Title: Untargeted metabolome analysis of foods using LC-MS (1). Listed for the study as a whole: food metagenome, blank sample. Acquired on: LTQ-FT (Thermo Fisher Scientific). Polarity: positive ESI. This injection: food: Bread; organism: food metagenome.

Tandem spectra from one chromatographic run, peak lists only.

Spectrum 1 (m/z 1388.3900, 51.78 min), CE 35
698.4767 <48>
800.4374 <100>
1204.5200 <100>
1241.8191 <33>

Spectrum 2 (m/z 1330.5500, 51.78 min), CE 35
782.4067 <16>
853.3495 <67>
1141.2251 <47>
1150.6713 <42>
1185.5902 <37>
1193.8932 <17>
1258.3014 <37>
1290.1716 <100>
1312.8992 <30>
1317.6804 <30>

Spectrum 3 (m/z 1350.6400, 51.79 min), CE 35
904.6857 <34>
992.2000 <48>
1229.7732 <93>
1238.1001 <32>
1243.6672 <64>
1266.7291 <33>
1279.5056 <42>
1284.2441 <48>
1294.4285 <100>
1313.0557 <43>

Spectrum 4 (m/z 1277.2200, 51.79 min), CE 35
469.1362 <37>
510.0760 <34>
618.2137 <36>
666.3853 <30>
777.0941 <100>
890.3862 <20>
896.6201 <44>
1100.2911 <27>
1162.9100 <39>
1164.1489 <16>

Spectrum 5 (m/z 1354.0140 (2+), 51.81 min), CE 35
1906.4532 <24>
1924.9315 <22>
1951.4592 <36>
1962.2112 <68>
1965.9182 <31>
1968.2084 <14>
1969.9974 <100>
1972.7867 <20>
1977.1190 <18>
1985.1091 <18>

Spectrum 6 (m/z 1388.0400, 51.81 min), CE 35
855.4212 <38>
1000.3269 <32>
1140.7231 <100>
1231.5343 <91>
1240.4136 <50>
1261.8890 <51>
1328.4788 <23>

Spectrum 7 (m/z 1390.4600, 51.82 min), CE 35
500.2319 <45>
744.7933 <31>
840.3687 <51>
878.3249 <39>
1089.9001 <32>
1274.7511 <56>
1291.5649 <36>
1347.9015 <100>
1355.6407 <42>
1362.5677 <99>

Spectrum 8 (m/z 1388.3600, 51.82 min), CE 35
593.2675 <38>
853.4874 <55>
1047.2357 <59>
1086.5590 <32>
1259.6975 <87>
1310.1001 <100>
1351.2344 <44>
1360.7332 <81>

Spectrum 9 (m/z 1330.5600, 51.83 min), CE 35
901.5499 <13>
1004.4690 <13>
1120.2196 <30>
1144.6511 <16>
1159.7124 <100>
1221.0598 <54>

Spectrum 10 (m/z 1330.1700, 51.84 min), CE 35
987.6935 <31>
1029.4229 <5>
1160.6201 <11>
1190.1617 <91>
1272.1401 <10>
1287.8068 <21>
1307.7509 <100>

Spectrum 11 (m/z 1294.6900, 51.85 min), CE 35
1168.1045 <100>
1277.8856 <51>

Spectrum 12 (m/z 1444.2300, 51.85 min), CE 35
747.3177 <17>
781.3885 <6>
886.3434 <3>
974.1099 <8>
1198.9270 <18>
1316.9038 <5>
1393.0087 <7>
1407.6959 <100>
1426.3193 <26>

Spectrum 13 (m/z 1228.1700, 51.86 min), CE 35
582.4321 <30>
711.9772 <100>
983.3005 <27>
1038.5682 <20>
1112.8044 <8>
1199.9076 <30>
1209.6223 <23>

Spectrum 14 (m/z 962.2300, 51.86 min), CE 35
379.7734 <27>
430.0231 <33>
668.7319 <30>
782.4128 <38>
895.5007 <30>
900.5308 <23>
902.4533 <68>
926.1642 <100>
932.3193 <59>
946.8887 <23>

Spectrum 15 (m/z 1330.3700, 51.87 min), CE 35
618.4028 <86>
879.2129 <21>
958.4315 <18>
1228.1277 <84>
1292.9597 <74>
1294.2573 <71>
1307.0178 <100>
1310.4645 <48>
1314.1576 <68>
1316.3418 <32>

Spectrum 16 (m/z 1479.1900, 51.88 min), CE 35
954.5565 <12>
1024.5413 <5>
1110.9475 <30>
1278.9069 <33>
1354.2058 <41>
1404.9248 <100>
1410.0831 <22>
1435.8866 <17>
1442.7206 <25>
1463.6498 <20>

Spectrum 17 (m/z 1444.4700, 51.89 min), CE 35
552.4222 <24>
667.9697 <71>
1255.7322 <37>
1281.8785 <76>
1348.2598 <29>
1356.4248 <100>
1396.7402 <38>
1415.8369 <50>

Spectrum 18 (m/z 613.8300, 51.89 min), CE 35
407.2280 <65>
520.7545 <53>
528.6400 <87>
547.0259 <61>
557.3986 <100>
564.0029 <42>
586.3521 <83>
595.0146 <47>
596.3213 <52>
602.5624 <94>

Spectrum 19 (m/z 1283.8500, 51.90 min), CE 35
743.3803 <90>
984.7208 <68>
1218.3098 <36>
1278.7220 <100>

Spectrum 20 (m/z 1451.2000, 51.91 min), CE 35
629.3261 <100>
680.6257 <87>
1026.4032 <86>
1152.8824 <88>
1373.7749 <48>
1379.7677 <64>
1406.2476 <40>
1424.4237 <44>
1426.5660 <61>
1428.9558 <96>

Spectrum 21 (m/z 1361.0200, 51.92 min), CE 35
399.3773 <10>
743.5338 <10>
933.8485 <23>
1114.3088 <100>
1156.9912 <16>
1300.2546 <48>

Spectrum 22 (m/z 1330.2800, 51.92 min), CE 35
1106.2229 <50>
1196.4065 <59>
1218.1201 <40>
1230.7336 <39>
1238.9744 <54>
1272.8383 <41>
1282.0132 <44>
1312.0823 <74>
1315.0839 <100>
1317.5605 <59>

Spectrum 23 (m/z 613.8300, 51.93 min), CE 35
184.1602 <76>
241.0296 <44>
304.2463 <63>
405.1692 <74>
476.1079 <100>
481.8621 <50>
505.6501 <42>
581.3503 <46>
595.2104 <48>
596.3018 <45>

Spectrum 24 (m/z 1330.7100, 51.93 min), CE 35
1247.3884 <43>
1299.0793 <49>
1300.5150 <42>
1302.5336 <47>
1305.2446 <79>
1309.3220 <96>
1312.0298 <100>
1312.7104 <46>
1314.8435 <49>
1318.2164 <52>

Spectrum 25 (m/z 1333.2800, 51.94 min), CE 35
908.5922 <19>
983.7654 <5>
1095.9557 <6>
1171.1941 <20>
1243.6223 <15>
1277.3110 <78>
1289.7351 <12>
1303.6353 <100>
1305.7084 <21>
1308.7764 <69>

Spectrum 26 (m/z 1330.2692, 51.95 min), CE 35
395.0452 <31>
434.9335 <32>
1150.2397 <64>
1192.2166 <47>
1217.6481 <54>
1244.2661 <77>
1257.8047 <36>
1284.5063 <100>
1290.9248 <53>
1302.0884 <58>

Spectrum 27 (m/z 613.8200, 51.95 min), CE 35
356.0620 <21>
373.1349 <38>
454.6860 <14>
465.2442 <16>
483.2120 <27>
540.6020 <74>
565.4904 <26>
576.7155 <82>
595.1193 <100>
596.1706 <31>

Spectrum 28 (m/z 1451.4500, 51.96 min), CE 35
495.5478 <55>
736.5504 <41>
840.6730 <52>
1190.9523 <50>
1321.6808 <51>
1394.3645 <63>
1395.0648 <40>
1417.7140 <100>
1432.9120 <98>
1434.3130 <68>

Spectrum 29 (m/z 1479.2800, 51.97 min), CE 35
441.8980 <21>
868.6233 <23>
1095.0029 <55>
1095.8843 <22>
1327.2189 <43>
1354.7963 <100>
1363.8984 <57>
1414.0028 <8>

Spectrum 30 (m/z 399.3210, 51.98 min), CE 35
257.3011 <2>
381.4083 <100>

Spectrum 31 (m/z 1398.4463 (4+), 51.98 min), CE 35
1866.5763 <15>
1934.9490 <16>
1938.6051 <100>
1946.1339 <17>
1972.4266 <13>
1978.8912 <34>
1981.9615 <25>
1986.1627 <14>
1990.2926 <22>
1998.8132 <13>

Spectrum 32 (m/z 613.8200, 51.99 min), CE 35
329.2125 <27>
363.2115 <39>
477.2278 <44>
550.4653 <36>
569.1649 <53>
586.4189 <56>
588.8766 <100>
593.6113 <36>
595.5930 <55>
596.2121 <48>

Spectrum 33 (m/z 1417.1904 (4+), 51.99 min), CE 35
1908.0676 <3>
1909.6721 <18>
1922.0077 <5>
1947.2346 <6>
1967.6111 <4>
1976.5773 <100>
1978.4030 <5>
1980.8430 <5>
1983.8190 <7>
1987.5741 <11>

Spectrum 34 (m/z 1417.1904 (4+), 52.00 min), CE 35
1840.5331 <8>
1876.8694 <13>
1899.2167 <58>
1941.3942 <19>
1946.3016 <7>
1953.7469 <13>
1961.0963 <8>
1978.1791 <10>
1995.7615 <100>
1997.9960 <24>

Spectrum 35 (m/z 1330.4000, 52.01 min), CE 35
1159.1166 <35>
1243.4062 <38>
1248.8723 <31>
1280.4675 <40>
1292.1423 <29>
1293.2930 <31>
1298.8311 <40>
1304.8059 <35>
1312.4874 <100>
1314.6193 <33>

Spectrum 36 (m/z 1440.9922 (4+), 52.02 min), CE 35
1884.9215 <13>
1924.0421 <52>
1945.0183 <46>
1953.5403 <16>
1961.8109 <36>
1962.5540 <100>
1966.8420 <19>
1977.0961 <44>
1985.2605 <24>
1988.4606 <27>

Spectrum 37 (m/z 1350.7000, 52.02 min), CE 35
480.9741 <82>
530.9200 <14>
653.6249 <56>
904.5088 <11>
1000.8899 <45>
1182.3700 <100>
1269.1879 <81>
1333.2949 <84>

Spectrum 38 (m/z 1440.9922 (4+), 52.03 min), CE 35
1854.8090 <75>
1863.4163 <47>
1950.4276 <51>
1954.6034 <27>
1960.7999 <100>
1967.1042 <53>
1970.8131 <28>
1972.7307 <33>
1979.6711 <31>
1992.9340 <27>

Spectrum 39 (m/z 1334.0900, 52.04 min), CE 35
719.4308 <81>
957.5552 <35>
972.5615 <82>
1159.3433 <45>
1163.9595 <23>
1288.2565 <100>

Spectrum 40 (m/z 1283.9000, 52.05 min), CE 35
541.6066 <11>
556.0856 <13>
585.6624 <100>
1027.2725 <27>
1265.8167 <42>

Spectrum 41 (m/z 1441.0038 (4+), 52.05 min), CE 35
1885.3605 <17>
1926.3099 <13>
1942.3250 <100>
1952.6227 <72>
1958.8943 <20>
1962.7429 <13>
1974.1715 <14>
1975.1730 <60>
1987.9642 <35>
1992.0989 <69>

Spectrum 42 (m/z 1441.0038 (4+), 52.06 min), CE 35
1784.2278 <21>
1806.9236 <20>
1836.3196 <16>
1899.2502 <18>
1901.6466 <100>
1958.1730 <19>
1990.7034 <18>
1991.8470 <17>
1994.0579 <17>
1997.6156 <21>

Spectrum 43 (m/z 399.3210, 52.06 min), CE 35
363.4290 <64>
381.4550 <100>

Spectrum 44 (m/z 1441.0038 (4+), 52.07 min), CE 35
1641.3311 <9>
1722.0621 <8>
1910.3285 <21>
1953.3326 <10>
1967.6671 <12>
1980.7582 <17>
1986.7781 <38>
1990.9950 <10>
1991.8879 <37>
1992.9578 <100>

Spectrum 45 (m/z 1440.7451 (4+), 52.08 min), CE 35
1922.2463 <61>
1927.0841 <64>
1929.7863 <31>
1935.0043 <100>
1940.1746 <46>
1954.6024 <50>
1956.7917 <71>
1961.4423 <42>
1964.6949 <45>
1988.3928 <31>

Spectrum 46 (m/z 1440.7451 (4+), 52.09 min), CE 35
1391.5172 <37>
1490.0665 <34>
1684.3534 <24>
1734.3099 <17>
1800.2389 <38>
1834.0140 <23>
1877.9706 <19>
1912.5682 <57>
1956.0111 <100>
1980.3463 <48>

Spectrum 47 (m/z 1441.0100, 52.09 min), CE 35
822.2651 <56>
872.1067 <100>
1042.5632 <42>
1227.8882 <45>
1241.1243 <49>
1270.2006 <54>
1284.0789 <61>
1329.6775 <73>
1357.4412 <38>
1405.6345 <82>

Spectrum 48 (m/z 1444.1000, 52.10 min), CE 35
639.5199 <25>
1401.2468 <81>
1403.1287 <100>
1408.8188 <54>

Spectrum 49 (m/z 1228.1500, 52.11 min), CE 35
530.3777 <38>
935.7657 <100>
956.2133 <30>
999.3818 <26>
1002.6823 <43>
1037.4775 <43>
1170.3718 <99>
1209.6375 <86>
1210.6105 <73>
1213.2827 <49>

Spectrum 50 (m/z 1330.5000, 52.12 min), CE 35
1198.1543 <26>
1239.8188 <23>
1268.0334 <29>
1281.2457 <24>
1286.4956 <25>
1298.6526 <26>
1306.2474 <28>
1308.6610 <24>
1311.9707 <100>
1317.8490 <82>

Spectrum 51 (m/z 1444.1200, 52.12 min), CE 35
482.1081 <39>
637.8546 <57>
822.5016 <49>
1068.4180 <100>
1178.4006 <36>
1190.3308 <95>
1234.4709 <49>
1386.8389 <17>
1416.2040 <92>
1425.8097 <20>

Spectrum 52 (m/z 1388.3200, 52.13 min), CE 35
457.5012 <35>
790.5761 <18>
835.4702 <14>
893.3018 <20>
1048.7278 <29>
1248.7948 <31>
1353.9597 <18>
1370.8064 <20>
1371.7427 <100>
1372.9688 <70>

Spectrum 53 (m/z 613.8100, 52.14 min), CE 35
399.1650 <42>
482.3047 <36>
500.2723 <36>
509.3755 <52>
529.5793 <29>
567.8008 <35>
582.7530 <100>
594.9976 <55>
596.6883 <63>
597.9219 <37>

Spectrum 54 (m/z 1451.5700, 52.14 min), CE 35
494.1580 <15>
1191.7673 <19>
1284.3800 <26>
1372.4644 <70>
1397.7800 <100>
1413.7667 <48>
1417.2019 <29>
1433.2865 <49>
1433.9353 <41>
1437.8622 <16>

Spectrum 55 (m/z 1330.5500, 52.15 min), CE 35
1190.8380 <53>
1202.4275 <52>
1243.0316 <52>
1267.2898 <52>
1299.3955 <100>
1303.2461 <49>
1305.0433 <41>
1311.6558 <42>
1312.4730 <54>
1314.8759 <53>

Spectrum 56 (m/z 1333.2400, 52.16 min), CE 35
674.8141 <34>
884.8391 <85>
959.6075 <14>
1177.6654 <100>
1204.4644 <27>

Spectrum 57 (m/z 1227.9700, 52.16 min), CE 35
567.0892 <48>
626.7130 <16>
999.6499 <100>
1099.6104 <7>
1147.5337 <89>
1148.3969 <16>
1200.9292 <17>
1209.5052 <30>

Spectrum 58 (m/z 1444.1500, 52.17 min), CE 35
465.0320 <33>
516.0317 <51>
630.1460 <62>
651.6316 <38>
882.3052 <20>
1183.5366 <25>
1258.8907 <96>
1312.7251 <100>
1386.8369 <95>
1427.4972 <25>

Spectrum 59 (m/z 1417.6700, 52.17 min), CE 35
439.2665 <13>
721.0165 <10>
746.9060 <8>
938.2216 <8>
982.6244 <21>
1094.6409 <13>
1255.7761 <18>
1385.2517 <29>
1400.9390 <8>
1402.5320 <100>

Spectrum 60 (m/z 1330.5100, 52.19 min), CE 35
1153.4785 <27>
1187.1147 <24>
1236.5449 <22>
1243.4858 <44>
1283.7612 <25>
1299.1863 <100>
1306.6693 <37>
1312.0078 <75>
1315.4041 <22>
1318.0732 <23>
